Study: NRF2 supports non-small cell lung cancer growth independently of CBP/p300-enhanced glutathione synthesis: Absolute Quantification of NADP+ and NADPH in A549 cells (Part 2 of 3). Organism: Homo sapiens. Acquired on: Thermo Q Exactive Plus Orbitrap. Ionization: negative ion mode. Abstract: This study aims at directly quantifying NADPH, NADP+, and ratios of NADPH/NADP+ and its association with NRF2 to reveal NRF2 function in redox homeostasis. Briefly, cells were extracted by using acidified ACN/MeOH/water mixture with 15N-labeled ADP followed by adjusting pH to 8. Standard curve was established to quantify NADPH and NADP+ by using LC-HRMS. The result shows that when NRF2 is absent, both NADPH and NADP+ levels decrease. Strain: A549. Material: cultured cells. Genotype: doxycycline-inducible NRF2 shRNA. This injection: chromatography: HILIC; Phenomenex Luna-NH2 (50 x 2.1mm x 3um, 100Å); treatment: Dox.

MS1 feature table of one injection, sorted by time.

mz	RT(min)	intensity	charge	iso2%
168.103	1.03	1.2e5	-	-
286.081	1.03	6.1e4	-	-
99.007	1.03	1.5e6	-	-
90.028	1.03	9.6e5	-	-
130.051	1.03	6.0e5	-	-
132.982	1.03	5.3e5	-	-
286.974	1.03	2.1e5	-	-
354.973	1.03	1.2e5	-	-
281.249	1.03	1.1e5	-	-
126.101	1.03	7.9e4	-	-
182.046	1.03	6.2e4	-	-
235.018	1.04	9.7e4	-	-
338.999	1.04	2.3e5	-	-
382.968	1.04	1.3e5	-	-
127.006	1.04	1.1e5	-	-
293.002	1.04	9.5e4	-	-
250.992	1.04	9.4e4	-	-
178.934	1.04	8.1e4	-	-
244.963	1.04	6.6e4	-	-
330.956	1.04	6.1e4	-	-
204.971	1.05	4.0e5	-	-
221.002	1.05	2.8e5	-	-
264.971	1.05	2.3e5	-	-
217.012	1.05	2.3e5	-	-
213.056	1.05	1.9e5	-	-
174.002	1.05	1.9e5	-	-
227.202	1.05	1.4e5	-	-
236.919	1.05	9.8e4	-	-
378.991	1.05	9.1e4	-	-
141.038	1.05	8.0e4	-	-
272.970	1.05	8.0e4	-	-
336.945	1.05	7.5e4	-	-
276.145	1.05	7.4e4	-	-
335.034	1.05	7.1e4	-	-
92.928	1.05	6.2e5	-	-
256.996	1.05	2.7e5	-	-
183.993	1.05	2.5e5	-	-
254.961	1.05	2.1e5	-	-
113.022	1.05	2.0e5	-	-
103.040	1.05	1.6e5	-	-
141.031	1.05	1.2e5	-	-
162.961	1.05	1.0e5	-	-
260.995	1.05	7.3e4	-	-
94.925	1.06	7.1e5	-	-
73.030	1.06	4.6e5	-	-
220.945	1.06	3.4e5	-	-
329.017	1.06	1.4e5	-	-
236.976	1.06	1.3e5	-	-
265.996	1.06	1.2e5	-	-
232.966	1.06	1.0e5	-	-
214.146	1.06	9.5e4	-	-
278.961	1.06	8.4e4	-	-
296.988	1.06	7.2e4	-	-
406.987	1.06	7.0e4	-	-
210.039	1.07	3.5e5	-	-
253.031	1.07	3.4e5	-	-
211.020	1.07	1.5e5	-	-
68.996	1.07	1.4e5	-	-
158.073	1.07	9.8e4	-	-
184.088	1.07	8.7e4	-	-
100.023	1.07	7.1e4	-	-
294.981	1.07	7.1e4	-	-
232.020	1.07	7.0e4	-	-
269.005	1.07	9.4e4	-	-
190.955	1.07	6.6e4	-	-
199.988	1.07	6.3e4	-	-
262.929	1.07	6.3e4	-	-
158.989	1.08	1.4e6	-	-
129.017	1.08	3.4e5	-	-
187.107	1.08	1.9e5	-	-
150.018	1.08	1.2e5	-	-
282.976	1.08	9.3e4	-	-
226.013	1.08	6.9e4	-	-
240.908	1.08	6.8e4	-	-
320.914	1.08	6.7e4	-	-
99.007	1.08	1.3e6	-	-
247.014	1.08	6.9e5	1	-
187.002	1.08	4.6e5	-	-
201.038	1.08	3.3e5	-	-
254.942	1.08	1.7e5	-	-
200.973	1.08	1.4e5	-	-
320.971	1.08	1.3e5	-	-
248.939	1.08	1.1e5	-	-
61.021	1.08	1.0e5	-	-
411.020	1.08	6.8e4	-	-
362.982	1.08	6.6e4	-	-
202.126	1.08	6.4e4	-	-
275.012	1.08	6.4e4	-	-
262.120	1.09	2.9e5	-	-
146.966	1.09	2.7e5	-	-
119.947	1.09	2.3e5	-	-
222.937	1.09	1.5e5	-	-
296.953	1.09	1.3e5	-	-
199.171	1.09	1.2e5	-	-
240.965	1.09	8.3e4	-	-
121.944	1.09	6.8e4	-	-
324.983	1.09	6.8e4	-	-
76.959	1.09	6.0e4	-	-
135.971	1.09	9.9e5	-	-
232.925	1.09	9.3e5	-	-
